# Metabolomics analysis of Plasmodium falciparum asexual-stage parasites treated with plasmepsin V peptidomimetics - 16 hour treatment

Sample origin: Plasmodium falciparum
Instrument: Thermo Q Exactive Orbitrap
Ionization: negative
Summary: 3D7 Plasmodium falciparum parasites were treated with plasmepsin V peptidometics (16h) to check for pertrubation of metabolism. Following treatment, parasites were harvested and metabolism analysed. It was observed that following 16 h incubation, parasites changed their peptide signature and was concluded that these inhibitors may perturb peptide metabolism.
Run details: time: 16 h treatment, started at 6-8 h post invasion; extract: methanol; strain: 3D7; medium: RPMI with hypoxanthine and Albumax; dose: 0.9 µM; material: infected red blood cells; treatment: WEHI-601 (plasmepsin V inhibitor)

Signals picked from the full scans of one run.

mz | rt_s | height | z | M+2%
261.029 | 999 | 1.7e5 | - | -
603.004 | 1000 | 1.5e5 | 1 | -
289.116 | 1001 | 7.1e4 | - | -
650.614 | 1001 | 5.4e4 | - | -
202.120 | 1005 | 9.7e4 | - | -
189.052 | 1011 | 8.9e4 | - | -
358.800 | 1011 | 6.1e4 | - | -
349.054 | 1011 | 5.8e4 | - | -
742.070 | 1015 | 2.0e5 | 1 | -
90.971 | 1020 | 1.2e5 | - | -
490.855 | 1020 | 5.3e4 | - | -
279.013 | 1021 | 1.1e5 | - | -
425.081 | 1022 | 2.3e5 | 1 | 9
359.120 | 1022 | 1.2e5 | 1 | -
316.969 | 1022 | 9.2e4 | - | -
161.046 | 1022 | 8.8e4 | - | -
354.925 | 1023 | 7.0e4 | - | -
352.946 | 1024 | 7.5e4 | - | -
314.990 | 1024 | 6.3e4 | - | -
272.979 | 1024 | 5.4e4 | - | -
276.854 | 1029 | 7.4e4 | - | -
394.775 | 1032 | 5.4e4 | - | -
320.845 | 1033 | 6.7e4 | - | -
288.084 | 1034 | 9.6e4 | 1 | -
356.820 | 1034 | 6.6e4 | - | -
350.905 | 1035 | 7.9e4 | - | -
310.970 | 1035 | 6.2e4 | - | -
212.992 | 1036 | 2.8e5 | 1 | -
348.926 | 1036 | 9.7e4 | - | -
268.959 | 1036 | 9.7e4 | - | -
169.986 | 1036 | 8.0e4 | - | -
386.881 | 1036 | 7.3e4 | - | -
312.949 | 1036 | 6.3e4 | - | -
1030.350 | 1037 | 8.3e4 | 1 | 16
241.012 | 1042 | 3.2e5 | - | -
413.978 | 1042 | 5.8e4 | - | -
376.023 | 1043 | 1.2e5 | - | -
166.023 | 1044 | 9.8e4 | - | -
627.373 | 1044 | 7.8e4 | - | -
152.987 | 1045 | 7.4e4 | - | -
787.037 | 1046 | 5.4e4 | - | -
736.046 | 1046 | 5.2e4 | 2 | -
687.057 | 1047 | 3.4e5 | 1 | 29
671.082 | 1047 | 1.3e5 | 1 | 26
617.356 | 1047 | 6.1e4 | 1 | -
710.129 | 1047 | 6.0e4 | - | -
747.080 | 1048 | 2.7e5 | 1 | 20
725.013 | 1048 | 1.5e5 | 1 | 42
822.989 | 1048 | 1.1e5 | 1 | 49
709.035 | 1048 | 8.5e4 | 1 | 30
668.075 | 1048 | 6.3e4 | - | -
807.014 | 1048 | 6.0e4 | 1 | 54
698.094 | 1048 | 5.8e4 | 2 | -
633.128 | 1049 | 1.9e5 | 1 | 17
785.036 | 1049 | 1.8e5 | 1 | -
667.066 | 1049 | 5.2e4 | - | -
711.124 | 1049 | 5.2e4 | - | -
709.125 | 1050 | 2.0e5 | - | -
713.476 | 1052 | 7.3e4 | - | -
769.061 | 1052 | 6.7e4 | 1 | -
260.089 | 1053 | 5.5e4 | - | -
90.971 | 1058 | 1.8e5 | - | -
203.104 | 1058 | 8.1e4 | - | -
222.942 | 1058 | 8.1e4 | - | -
236.024 | 1059 | 9.6e4 | - | -
317.147 | 1060 | 8.3e4 | - | -
326.817 | 1062 | 5.5e4 | - | -
290.840 | 1065 | 1.1e5 | - | -
236.874 | 1066 | 8.1e4 | - | -
90.971 | 1067 | 2.3e5 | - | -
256.864 | 1068 | 1.7e5 | - | -
254.863 | 1068 | 1.6e5 | - | -
270.849 | 1068 | 9.2e4 | - | -
292.841 | 1068 | 8.1e4 | - | -
208.894 | 1069 | 2.4e5 | - | -
261.073 | 1069 | 7.4e4 | - | -
330.880 | 1069 | 5.5e4 | - | -
247.057 | 1070 | 1.7e5 | 1 | -
174.918 | 1074 | 1.9e5 | - | -
240.891 | 1075 | 7.4e4 | - | -
200.942 | 1075 | 7.0e4 | - | -
144.976 | 1076 | 9.1e4 | - | -
194.947 | 1078 | 2.1e5 | - | -
274.866 | 1078 | 1.0e5 | - | -
204.914 | 1078 | 9.0e4 | - | -
174.947 | 1079 | 1.1e5 | - | -
180.952 | 1079 | 5.8e4 | - | -
310.843 | 1079 | 5.4e4 | - | -
505.989 | 1080 | 1.8e5 | 1 | -
136.962 | 1081 | 6.3e4 | - | -
192.920 | 1083 | 1.5e5 | - | -
216.929 | 1084 | 1.1e5 | - | -
176.936 | 1084 | 9.0e4 | - | -
308.058 | 1084 | 6.0e4 | - | -
272.864 | 1085 | 5.7e4 | - | -
118.952 | 1085 | 5.6e4 | - | -
94.981 | 1088 | 2.6e5 | - | -
158.944 | 1089 | 6.3e4 | - | -
254.875 | 1091 | 8.1e4 | - | -
96.960 | 1092 | 3.0e5 | - | -
166.975 | 1096 | 2.8e5 | 1 | 16
226.895 | 1096 | 6.5e4 | - | -
232.893 | 1103 | 1.4e5 | - | -
542.327 | 1103 | 5.6e4 | - | -
541.324 | 1106 | 1.7e5 | - | -
275.018 | 1110 | 8.8e4 | - | -
223.987 | 1113 | 1.1e5 | - | -
388.935 | 1113 | 8.5e4 | - | -
376.044 | 1114 | 1.8e5 | 1 | -
186.965 | 1114 | 9.4e4 | - | -
392.014 | 1115 | 1.6e5 | 1 | 13
176.527 | 1115 | 1.5e5 | - | -
264.942 | 1115 | 5.4e4 | - | -
604.070 | 1116 | 1.9e5 | 1 | 9
775.468 | 1117 | 2.6e5 | 1 | 14
489.983 | 1117 | 2.0e5 | 1 | 17
282.953 | 1117 | 1.0e5 | - | -
452.029 | 1118 | 2.8e5 | 1 | 12
134.916 | 1118 | 2.6e5 | - | -
474.012 | 1118 | 1.7e5 | 1 | 13
587.952 | 1118 | 1.0e5 | 1 | -
511.964 | 1118 | 7.9e4 | 1 | -
609.936 | 1118 | 7.7e4 | - | -
571.980 | 1118 | 7.7e4 | - | -
550.002 | 1118 | 5.8e4 | - | -
200.987 | 1119 | 9.4e4 | - | -
174.938 | 1120 | 2.0e5 | - | -
323.128 | 1120 | 1.4e5 | - | -
129.020 | 1120 | 7.8e4 | - | -
195.927 | 1120 | 6.8e4 | - | -
196.932 | 1121 | 8.8e4 | - | -
176.917 | 1121 | 5.6e4 | - | -
270.926 | 1121 | 5.5e4 | - | -
173.009 | 1122 | 2.5e5 | - | -
98.956 | 1122 | 1.4e5 | - | -
246.977 | 1122 | 6.5e4 | - | -
428.821 | 1122 | 5.3e4 | - | -
330.844 | 1123 | 1.2e5 | - | -
330.852 | 1123 | 1.1e5 | - | -
450.803 | 1123 | 7.0e4 | - | -
234.880 | 1123 | 5.6e4 | - | -
314.877 | 1124 | 7.7e4 | - | -
218.905 | 1124 | 5.8e4 | - | -
488.755 | 1124 | 5.2e4 | - | -
232.874 | 1125 | 1.6e5 | - | -
174.909 | 1125 | 1.2e5 | - | -
352.833 | 1125 | 8.4e4 | - | -
254.856 | 1125 | 7.4e4 | - | -
308.047 | 1125 | 7.0e4 | - | -
118.942 | 1126 | 3.3e5 | - | -
158.935 | 1126 | 8.7e4 | - | -
138.971 | 1127 | 2.3e5 | - | -
192.910 | 1127 | 1.6e5 | - | -
216.919 | 1128 | 1.9e5 | - | -
274.854 | 1128 | 5.2e4 | - | -
208.884 | 1129 | 1.1e5 | - | -
541.324 | 1136 | 1.9e5 | 1 | -
191.020 | 1144 | 3.2e5 | 1 | -
422.088 | 1144 | 1.7e5 | 1 | 7
208.894 | 1144 | 1.1e5 | - | -
304.079 | 1148 | 7.9e4 | 1 | -
174.918 | 1154 | 7.0e4 | - | -
90.972 | 1163 | 3.2e5 | - | -
100.986 | 1165 | 1.5e5 | - | -
216.929 | 1165 | 7.7e4 | - | -
204.914 | 1167 | 7.1e4 | - | -
274.867 | 1170 | 6.1e4 | - | -
172.958 | 1172 | 6.5e4 | - | -
158.944 | 1175 | 7.4e4 | - | -
184.968 | 1186 | 5.5e4 | - | -
136.962 | 1187 | 5.5e4 | - | -
88.988 | 1193 | 1.0e5 | - | -
386.034 | 1193 | 6.5e4 | - | -
579.028 | 1194 | 5.5e4 | 1 | -
122.968 | 1202 | 5.3e4 | - | -
192.920 | 1209 | 2.5e5 | - | -
258.893 | 1209 | 7.2e4 | - | -
88.988 | 1214 | 7.2e4 | - | -
96.970 | 1217 | 3.4e5 | - | -
487.306 | 1236 | 2.7e5 | 1 | 39
515.330 | 1236 | 1.3e5 | - | -
417.236 | 1238 | 1.1e5 | 1 | -
320.063 | 1242 | 8.7e4 | 1 | -
338.989 | 1245 | 2.1e5 | 1 | -
222.915 | 1258 | 1.9e5 | - | -
292.869 | 1264 | 8.1e4 | - | -
249.146 | 1281 | 1.6e5 | 1 | -
272.864 | 1285 | 9.2e4 | - | -
226.886 | 1294 | 8.7e4 | - | -
199.911 | 1295 | 5.9e4 | - | -
148.962 | 1298 | 1.3e5 | - | -
256.891 | 1301 | 3.4e5 | - | -
226.896 | 1301 | 1.7e5 | - | -
249.884 | 1303 | 1.2e5 | - | -
322.862 | 1303 | 6.1e4 | - | -
338.837 | 1305 | 5.2e4 | - | -
222.930 | 1306 | 7.7e4 | 1 | 21
282.870 | 1306 | 6.9e4 | - | -
299.858 | 1306 | 6.3e4 | - | -
229.888 | 1307 | 1.3e5 | - | -
